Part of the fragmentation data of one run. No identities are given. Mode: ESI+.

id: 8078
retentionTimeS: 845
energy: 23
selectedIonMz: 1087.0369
ions:
  - m_z: 396.4203
    intensity: 100
  - m_z: 731.1889
    intensity: 97
  - m_z: 954.7877
    intensity: 93
  - m_z: 240.9270
    intensity: 86

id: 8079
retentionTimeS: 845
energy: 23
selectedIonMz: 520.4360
ions:
  - m_z: 300.8992
    intensity: 100
  - m_z: 313.6983
    intensity: 91
  - m_z: 213.1535
    intensity: 86
  - m_z: 430.2804
    intensity: 84
  - m_z: 149.8328
    intensity: 83
  - m_z: 173.8522
    intensity: 82
  - m_z: 245.1139
    intensity: 77
  - m_z: 142.9541
    intensity: 75
  - m_z: 321.3322
    intensity: 72
  - m_z: 309.8016
    intensity: 70

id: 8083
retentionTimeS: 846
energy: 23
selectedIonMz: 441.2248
ions:
  - m_z: 441.2244
    intensity: 100
  - m_z: 168.0533
    intensity: 1
  - m_z: 332.0069
    intensity: 1
  - m_z: 119.9467
    intensity: 1
  - m_z: 79.1136
    intensity: 1
  - m_z: 94.9657
    intensity: 1

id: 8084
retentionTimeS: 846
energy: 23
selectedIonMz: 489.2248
ions:
  - m_z: 489.2251
    intensity: 100
  - m_z: 377.1873
    intensity: 2
  - m_z: 433.2508
    intensity: 1
  - m_z: 220.0470
    intensity: 1
  - m_z: 160.8612
    intensity: 1
  - m_z: 111.8691
    intensity: 1
  - m_z: 294.8267
    intensity: 1
  - m_z: 436.5205
    intensity: 1
  - m_z: 57.0260
    intensity: 1
  - m_z: 400.9857
    intensity: 1
  - m_z: 247.0866
    intensity: 1
  - m_z: 87.9857
    intensity: 1

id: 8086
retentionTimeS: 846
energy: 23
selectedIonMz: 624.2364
ions:
  - m_z: 79.0104
    intensity: 100
  - m_z: 369.1204
    intensity: 85
  - m_z: 433.4412
    intensity: 83
  - m_z: 93.0465
    intensity: 83
  - m_z: 489.2034
    intensity: 82
  - m_z: 614.6074
    intensity: 77
  - m_z: 70.8938
    intensity: 73

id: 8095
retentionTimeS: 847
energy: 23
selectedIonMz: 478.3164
ions:
  - m_z: 134.9126
    intensity: 100
  - m_z: 92.9192
    intensity: 97
  - m_z: 253.8441
    intensity: 95
  - m_z: 305.7399
    intensity: 86
  - m_z: 60.9704
    intensity: 78

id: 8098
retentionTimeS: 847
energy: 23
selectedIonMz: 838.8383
ions:
  - m_z: 102.1278
    intensity: 100
  - m_z: 238.8745
    intensity: 32
  - m_z: 204.0221
    intensity: 31
  - m_z: 754.5322
    intensity: 30
  - m_z: 442.7015
    intensity: 29
  - m_z: 427.1617
    intensity: 28

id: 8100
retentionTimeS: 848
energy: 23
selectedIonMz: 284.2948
ions:
  - m_z: 284.2946
    intensity: 100

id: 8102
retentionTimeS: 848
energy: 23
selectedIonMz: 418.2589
ions:
  - m_z: 348.0693
    intensity: 100
  - m_z: 86.8773
    intensity: 85
  - m_z: 115.9394
    intensity: 82
  - m_z: 356.4235
    intensity: 81
  - m_z: 235.9482
    intensity: 80
  - m_z: 230.2034
    intensity: 79
  - m_z: 95.8910
    intensity: 78
  - m_z: 93.8714
    intensity: 73
  - m_z: 271.2836
    intensity: 73
  - m_z: 215.9545
    intensity: 72

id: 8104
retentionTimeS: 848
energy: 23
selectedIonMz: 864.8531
ions:
  - m_z: 102.1276
    intensity: 100
  - m_z: 253.1236
    intensity: 20
  - m_z: 143.9442
    intensity: 17
  - m_z: 372.9045
    intensity: 16
  - m_z: 261.7456
    intensity: 15

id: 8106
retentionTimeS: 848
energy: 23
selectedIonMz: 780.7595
ions:
  - m_z: 202.0657
    intensity: 100
  - m_z: 184.0737
    intensity: 88
  - m_z: 110.0108
    intensity: 49
  - m_z: 151.0089
    intensity: 49
  - m_z: 110.0056
    intensity: 46
  - m_z: 456.8388
    intensity: 45
  - m_z: 225.8103
    intensity: 44
  - m_z: 331.6734
    intensity: 44
  - m_z: 675.5058
    intensity: 44
  - m_z: 98.0644
    intensity: 43
  - m_z: 214.0702
    intensity: 43
  - m_z: 125.0395
    intensity: 42
  - m_z: 85.9592
    intensity: 42
  - m_z: 656.4913
    intensity: 41

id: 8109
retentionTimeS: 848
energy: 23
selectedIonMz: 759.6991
ions:
  - m_z: 759.6999
    intensity: 100
  - m_z: 299.0615
    intensity: 39
  - m_z: 391.3547
    intensity: 23
  - m_z: 300.0624
    intensity: 19
  - m_z: 504.1075
    intensity: 18
  - m_z: 429.0885
    intensity: 16
  - m_z: 430.0907
    intensity: 15
  - m_z: 416.0365
    intensity: 13
  - m_z: 281.0509
    intensity: 13
  - m_z: 355.0699
    intensity: 13
  - m_z: 359.0283
    intensity: 12
  - m_z: 415.0374
    intensity: 12
  - m_z: 505.1072
    intensity: 11
  - m_z: 356.0712
    intensity: 11

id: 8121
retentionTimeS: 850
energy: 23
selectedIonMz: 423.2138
ions:
  - m_z: 423.2142
    intensity: 100
  - m_z: 133.0859
    intensity: 2
  - m_z: 89.0597
    intensity: 1
  - m_z: 92.0872
    intensity: 1
  - m_z: 219.9203
    intensity: 1
  - m_z: 257.2216
    intensity: 1
  - m_z: 181.7980
    intensity: 1
  - m_z: 72.8886
    intensity: 1
  - m_z: 102.0876
    intensity: 1
  - m_z: 399.7874
    intensity: 1

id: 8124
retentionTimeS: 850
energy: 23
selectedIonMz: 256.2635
ions:
  - m_z: 256.2633
    intensity: 100

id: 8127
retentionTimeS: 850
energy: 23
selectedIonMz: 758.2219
ions:
  - m_z: 299.0618
    intensity: 100
  - m_z: 429.0883
    intensity: 64
  - m_z: 503.1071
    intensity: 58
  - m_z: 415.0365
    intensity: 46
  - m_z: 355.0697
    intensity: 39
  - m_z: 281.0510
    intensity: 36
  - m_z: 359.0281
    intensity: 34
  - m_z: 239.0950
    intensity: 18
  - m_z: 167.0550
    intensity: 17
  - m_z: 221.0847
    intensity: 16
  - m_z: 149.0450
    intensity: 15
  - m_z: 295.1041
    intensity: 13
  - m_z: 341.0184
    intensity: 9
  - m_z: 184.0736
    intensity: 9

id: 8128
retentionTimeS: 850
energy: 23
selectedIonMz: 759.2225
ions:
  - m_z: 299.0619
    intensity: 100
  - m_z: 300.0620
    intensity: 62
  - m_z: 430.0885
    intensity: 57
  - m_z: 429.0882
    intensity: 55
  - m_z: 504.1083
    intensity: 55
  - m_z: 281.0516
    intensity: 39
  - m_z: 355.0691
    intensity: 36
  - m_z: 415.0369
    intensity: 35
  - m_z: 503.1079
    intensity: 31
  - m_z: 416.0376
    intensity: 31
  - m_z: 359.0295
    intensity: 29
  - m_z: 356.0725
    intensity: 27
  - m_z: 184.0737
    intensity: 27
  - m_z: 239.0957
    intensity: 25

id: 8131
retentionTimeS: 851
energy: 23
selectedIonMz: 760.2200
ions:
  - m_z: 505.1054
    intensity: 100
  - m_z: 299.0612
    intensity: 83
  - m_z: 184.0734
    intensity: 69
  - m_z: 760.2210
    intensity: 66
  - m_z: 431.0870
    intensity: 59
  - m_z: 429.0885
    intensity: 43
  - m_z: 391.3553
    intensity: 38
  - m_z: 504.1089
    intensity: 36
  - m_z: 300.0626
    intensity: 32
  - m_z: 503.1093
    intensity: 30
  - m_z: 355.0706
    intensity: 28
  - m_z: 281.0516
    intensity: 27
  - m_z: 417.0364
    intensity: 25
  - m_z: 301.0594
    intensity: 22

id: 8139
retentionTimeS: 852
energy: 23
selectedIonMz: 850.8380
ions:
  - m_z: 577.5183
    intensity: 100
  - m_z: 551.5024
    intensity: 38
  - m_z: 133.9446
    intensity: 11
  - m_z: 137.1450
    intensity: 11
  - m_z: 578.5234
    intensity: 11
  - m_z: 716.7976
    intensity: 10
  - m_z: 235.9327
    intensity: 9
  - m_z: 552.5070
    intensity: 9
  - m_z: 111.0952
    intensity: 9

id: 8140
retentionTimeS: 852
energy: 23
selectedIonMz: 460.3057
ions:
  - m_z: 328.2672
    intensity: 100
  - m_z: 315.8070
    intensity: 98
  - m_z: 54.0568
    intensity: 95
  - m_z: 190.0934
    intensity: 87
  - m_z: 67.9342
    intensity: 85
  - m_z: 440.7342
    intensity: 83
  - m_z: 307.7075
    intensity: 82
  - m_z: 445.0708
    intensity: 80
  - m_z: 407.3855
    intensity: 79
  - m_z: 70.9490
    intensity: 78

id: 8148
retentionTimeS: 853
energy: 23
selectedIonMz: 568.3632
ions:
  - m_z: 483.2719
    intensity: 100
  - m_z: 420.2653
    intensity: 34
  - m_z: 530.5420
    intensity: 33

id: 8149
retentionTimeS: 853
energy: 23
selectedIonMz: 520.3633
ions:
  - m_z: 233.2662
    intensity: 100
  - m_z: 421.7166
    intensity: 99
  - m_z: 134.8757
    intensity: 90
  - m_z: 181.1324
    intensity: 85
  - m_z: 138.1456
    intensity: 71
  - m_z: 65.9502
    intensity: 71

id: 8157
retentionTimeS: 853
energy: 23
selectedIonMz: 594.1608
ions:
  - m_z: 103.9284
    intensity: 100
  - m_z: 528.3250
    intensity: 98
  - m_z: 346.7071
    intensity: 91
  - m_z: 500.8384
    intensity: 90

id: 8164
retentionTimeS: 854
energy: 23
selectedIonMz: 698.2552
ions:
  - m_z: 102.1276
    intensity: 100
  - m_z: 369.1218
    intensity: 59
  - m_z: 537.4866
    intensity: 53
  - m_z: 509.4568
    intensity: 43
  - m_z: 295.1026
    intensity: 32
  - m_z: 397.3319
    intensity: 23
  - m_z: 299.0647
    intensity: 20
  - m_z: 346.9628
    intensity: 18
  - m_z: 138.8290
    intensity: 17
  - m_z: 676.5603
    intensity: 17

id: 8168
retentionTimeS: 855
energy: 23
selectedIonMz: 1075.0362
ions:
  - m_z: 175.3664
    intensity: 100
  - m_z: 535.1884
    intensity: 97
  - m_z: 427.1056
    intensity: 95
  - m_z: 253.4249
    intensity: 91
  - m_z: 603.8550
    intensity: 89
  - m_z: 122.3262
    intensity: 85

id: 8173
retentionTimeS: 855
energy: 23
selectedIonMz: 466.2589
ions:
  - m_z: 288.0639
    intensity: 100
  - m_z: 136.8957
    intensity: 99
  - m_z: 367.0095
    intensity: 93
  - m_z: 193.0626
    intensity: 92
  - m_z: 123.8451
    intensity: 90
  - m_z: 54.0851
    intensity: 82

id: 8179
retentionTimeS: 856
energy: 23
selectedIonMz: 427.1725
ions:
  - m_z: 427.1724
    intensity: 100
  - m_z: 126.9069
    intensity: 2
  - m_z: 384.3554
    intensity: 2
  - m_z: 75.0401
    intensity: 2

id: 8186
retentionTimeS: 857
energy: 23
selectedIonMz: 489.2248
ions:
  - m_z: 489.2252
    intensity: 100
  - m_z: 433.2517
    intensity: 3
  - m_z: 377.1871
    intensity: 2
  - m_z: 433.7094
    intensity: 1
  - m_z: 400.9822
    intensity: 1
  - m_z: 245.9258
    intensity: 1
  - m_z: 218.9408
    intensity: 1
  - m_z: 350.9949
    intensity: 1
  - m_z: 51.9978
    intensity: 1
  - m_z: 213.2053
    intensity: 1

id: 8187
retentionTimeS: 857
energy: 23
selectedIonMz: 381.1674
ions:
  - m_z: 381.1669
    intensity: 100
  - m_z: 319.2034
    intensity: 1

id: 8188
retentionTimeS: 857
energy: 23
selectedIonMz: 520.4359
ions:
  - m_z: 242.2635
    intensity: 100
  - m_z: 148.1284
    intensity: 97
  - m_z: 78.9803
    intensity: 90
  - m_z: 408.2165
    intensity: 89
  - m_z: 330.6815
    intensity: 86

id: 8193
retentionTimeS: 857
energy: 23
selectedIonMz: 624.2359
ions:
  - m_z: 295.1029
    intensity: 100
  - m_z: 590.2304
    intensity: 75
  - m_z: 93.9696
    intensity: 74
  - m_z: 239.0950
    intensity: 74
  - m_z: 95.8781
    intensity: 73
  - m_z: 314.1642
    intensity: 66
  - m_z: 496.4456
    intensity: 65
  - m_z: 107.0402
    intensity: 64
  - m_z: 114.9474
    intensity: 62
  - m_z: 486.9805
    intensity: 60
  - m_z: 180.8376
    intensity: 59

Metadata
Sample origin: Homo sapiens
Instrument: Thermo Orbitrap Exploris 240
Strain: HFF-hTERT fibroblasts
Time: 48 hours post infection
Treatment: HCMV infection (TB40/E-GFP)
Material: cultured fibroblast cells
Sample: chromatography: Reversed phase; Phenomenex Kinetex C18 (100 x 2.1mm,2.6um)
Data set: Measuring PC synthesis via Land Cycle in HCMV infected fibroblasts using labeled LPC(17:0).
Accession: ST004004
